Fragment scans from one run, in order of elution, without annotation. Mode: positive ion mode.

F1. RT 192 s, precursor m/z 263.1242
mz | Abund
248.107 | 100
133.076 | 36
131.060 | 27
249.109 | 23
169.088 | 14
145.076 | 12
235.100 | 12
243.149 | 11
109.067 | 9
123.081 | 9
247.097 | 8
234.087 | 6
132.066 | 6
134.082 | 5

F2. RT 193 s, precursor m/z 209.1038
mz | Abund
131.061 | 100
184.089 | 22
194.072 | 15
132.064 | 10
104.050 | 10
167.059 | 8
91.053 | 7
157.079 | 6
195.079 | 5
183.081 | 5

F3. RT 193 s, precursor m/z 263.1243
mz | Abund
248.106 | 100
133.076 | 42
249.111 | 27
172.099 | 18
146.082 | 17
161.110 | 17
235.096 | 16
109.063 | 14
131.063 | 14
159.093 | 13
145.077 | 13
132.068 | 12
144.084 | 11
244.148 | 10

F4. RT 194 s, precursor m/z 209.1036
mz | Abund
131.061 | 100
184.089 | 36
194.072 | 27
167.062 | 16
132.065 | 16
195.082 | 13
157.077 | 11
104.050 | 10
170.072 | 9
140.050 | 8
168.066 | 7
183.081 | 6
91.051 | 5
193.067 | 5

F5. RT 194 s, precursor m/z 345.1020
mz | Abund
273.078 | 100
245.085 | 93
302.107 | 35
246.089 | 23
274.082 | 22
247.098 | 16
215.119 | 8
133.077 | 8
303.103 | 7
145.074 | 7
327.173 | 7
248.099 | 6
132.069 | 6
229.085 | 4

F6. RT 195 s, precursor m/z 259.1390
mz | Abund
132.069 | 100
213.140 | 74
145.078 | 51
133.076 | 47
241.137 | 45
171.092 | 42
98.975 | 28
187.124 | 27
243.151 | 24
172.097 | 20
241.170 | 20
131.062 | 19
159.090 | 16
183.089 | 15

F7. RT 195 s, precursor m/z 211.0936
mz | Abund
184.088 | 100
167.062 | 60
194.073 | 51
209.110 | 39
195.078 | 31
131.062 | 29
144.068 | 22
132.066 | 22
185.084 | 21
168.069 | 20
140.049 | 19
143.065 | 18
170.072 | 18
183.079 | 17

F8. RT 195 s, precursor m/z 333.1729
mz | Abund
315.172 | 100
173.108 | 43
201.103 | 36
287.177 | 23
316.174 | 19
219.114 | 7
174.111 | 5
202.106 | 5
297.161 | 4

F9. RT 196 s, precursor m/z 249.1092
mz | Abund
234.093 | 100
131.061 | 67
208.085 | 48
235.095 | 35
132.066 | 27
145.076 | 25
207.081 | 23
119.059 | 21
133.073 | 20
159.091 | 16
201.101 | 16
187.124 | 15
146.083 | 15
229.134 | 14

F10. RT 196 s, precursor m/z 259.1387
mz | Abund
131.061 | 100
257.167 | 90
132.068 | 81
187.124 | 69
133.076 | 67
159.095 | 24
199.124 | 18
98.975 | 16
145.078 | 15
169.076 | 11
171.092 | 11
183.092 | 11
213.141 | 11
215.159 | 10

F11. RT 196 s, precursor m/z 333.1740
mz | Abund
315.172 | 100
173.109 | 63
201.104 | 51
287.178 | 30
316.176 | 14
174.111 | 11
219.114 | 8
202.108 | 7
288.178 | 6
133.077 | 5
315.128 | 5
297.160 | 4

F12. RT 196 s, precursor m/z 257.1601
mz | Abund
131.061 | 100
187.123 | 96
132.067 | 89
199.125 | 36
133.076 | 36
188.127 | 29
197.109 | 28
145.077 | 22
171.055 | 19
159.092 | 17
213.142 | 16
185.110 | 16
183.092 | 15
169.079 | 14

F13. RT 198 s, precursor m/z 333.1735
mz | Abund
315.173 | 100
173.108 | 66
201.104 | 64
287.178 | 41
315.126 | 26
316.176 | 19
133.076 | 16
157.078 | 14
219.117 | 13
215.115 | 11
174.113 | 11
288.183 | 11
202.105 | 10
269.169 | 9

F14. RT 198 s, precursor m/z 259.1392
mz | Abund
171.093 | 100
185.108 | 28
187.123 | 20
133.075 | 17
172.097 | 13
186.115 | 13
98.975 | 12
257.166 | 10
145.077 | 10
211.125 | 9
171.054 | 9
131.061 | 8
119.060 | 8
159.091 | 7

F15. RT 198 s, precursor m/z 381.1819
mz | Abund
363.180 | 100
219.110 | 95
366.170 | 94
258.982 | 86
252.136 | 79
175.120 | 74
251.130 | 67
132.073 | 63
157.073 | 58
229.135 | 55
367.197 | 54
290.151 | 51
364.181 | 50
299.972 | 50

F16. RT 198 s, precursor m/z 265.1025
mz | Abund
174.080 | 100
263.130 | 54
135.093 | 54
248.112 | 47
147.052 | 37
173.072 | 33
201.103 | 32
247.097 | 30
175.082 | 28
145.079 | 25
263.092 | 24
119.060 | 23
186.080 | 19
131.061 | 18

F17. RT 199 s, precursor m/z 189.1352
mz | Abund
132.070 | 100
131.061 | 24
145.077 | 13
133.073 | 9
119.061 | 5
146.084 | 4

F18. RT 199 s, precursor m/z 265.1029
mz | Abund
135.092 | 100
248.108 | 92
174.081 | 73
147.055 | 57
119.059 | 56
201.103 | 40
247.097 | 32
263.128 | 31
131.064 | 31
132.069 | 29
158.082 | 27
145.077 | 27
157.079 | 26
185.072 | 26

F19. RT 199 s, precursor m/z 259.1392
mz | Abund
171.093 | 100
132.069 | 26
133.076 | 24
123.082 | 22
199.123 | 21
161.076 | 19
185.109 | 18
145.078 | 17
98.975 | 17
241.131 | 17
119.060 | 17
257.167 | 17
131.060 | 16
217.135 | 15

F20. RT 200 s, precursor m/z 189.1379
mz | Abund
189.142 | 100
132.070 | 95
131.062 | 33
145.078 | 20
133.073 | 15
119.061 | 8
146.084 | 6

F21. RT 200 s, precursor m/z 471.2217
mz | Abund
131.061 | 100
132.065 | 10
175.088 | 8

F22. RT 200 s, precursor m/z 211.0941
mz | Abund
184.087 | 100
194.072 | 100
167.063 | 69
195.077 | 47
183.082 | 38
157.072 | 25
193.069 | 22
133.077 | 22
168.063 | 21
185.066 | 20
196.085 | 19
135.050 | 18
200.030 | 16
209.138 | 16

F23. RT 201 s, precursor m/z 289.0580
mz | Abund
192.069 | 100
207.093 | 87
271.056 | 70
273.116 | 20
208.095 | 19
272.057 | 15
193.072 | 14
223.089 | 13
206.083 | 13
271.141 | 8
180.080 | 8
131.059 | 7
155.058 | 7
133.075 | 6

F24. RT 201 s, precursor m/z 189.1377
mz | Abund
132.070 | 100
131.062 | 28
145.078 | 18
133.073 | 13
119.061 | 8
146.084 | 6

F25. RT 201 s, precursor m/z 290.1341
mz | Abund
192.069 | 100
207.093 | 94
271.056 | 90
273.112 | 35
272.061 | 26
223.086 | 23
193.070 | 20
131.061 | 17
231.151 | 16
206.085 | 14
195.092 | 14
213.142 | 14
133.075 | 12
155.059 | 11

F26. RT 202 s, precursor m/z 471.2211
mz | Abund
131.060 | 100
175.088 | 22
132.062 | 20
145.076 | 10
219.108 | 8
345.981 | 7
131.087 | 7
186.131 | 7
237.023 | 6
348.122 | 6
305.149 | 6
401.144 | 6
131.083 | 6
147.107 | 6

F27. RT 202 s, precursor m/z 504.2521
mz | Abund
103.039 | 100
147.065 | 27
191.095 | 18
163.097 | 16
133.086 | 15
207.127 | 14
235.130 | 13
235.123 | 12
279.149 | 12
103.076 | 12
251.149 | 12
165.110 | 11
177.115 | 11
121.088 | 9

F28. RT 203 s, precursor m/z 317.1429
mz | Abund
229.136 | 100
171.093 | 15
230.139 | 12
185.109 | 11
186.113 | 10
145.076 | 7
301.151 | 7
173.073 | 7
131.063 | 7
257.128 | 6
173.108 | 6
133.075 | 5
132.066 | 5
183.094 | 4

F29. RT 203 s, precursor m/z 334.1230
mz | Abund
273.116 | 100
145.078 | 23
171.093 | 22
197.072 | 20
146.071 | 12
274.119 | 11
189.139 | 9
184.090 | 8
169.077 | 7
133.078 | 7
201.137 | 7
119.060 | 7
172.095 | 6
149.061 | 6

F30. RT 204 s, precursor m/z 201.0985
mz | Abund
159.092 | 100
157.077 | 30
158.085 | 29
201.102 | 23
132.069 | 17
160.096 | 16
119.061 | 12
98.975 | 12
131.060 | 11
156.068 | 9
143.064 | 8
183.094 | 7
182.082 | 6
133.076 | 6

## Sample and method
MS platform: impact
Preparation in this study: Sea surface water extracted on C18 or carbon solid phase; aerosol collected as sea spray; injections of 5-20 uL; reversed-phase LC on Bruker maXis Impact QTOF.
Material: sea spray aerosol
Extract: aerosol headspace collection
Method: injection 5 uL
Title: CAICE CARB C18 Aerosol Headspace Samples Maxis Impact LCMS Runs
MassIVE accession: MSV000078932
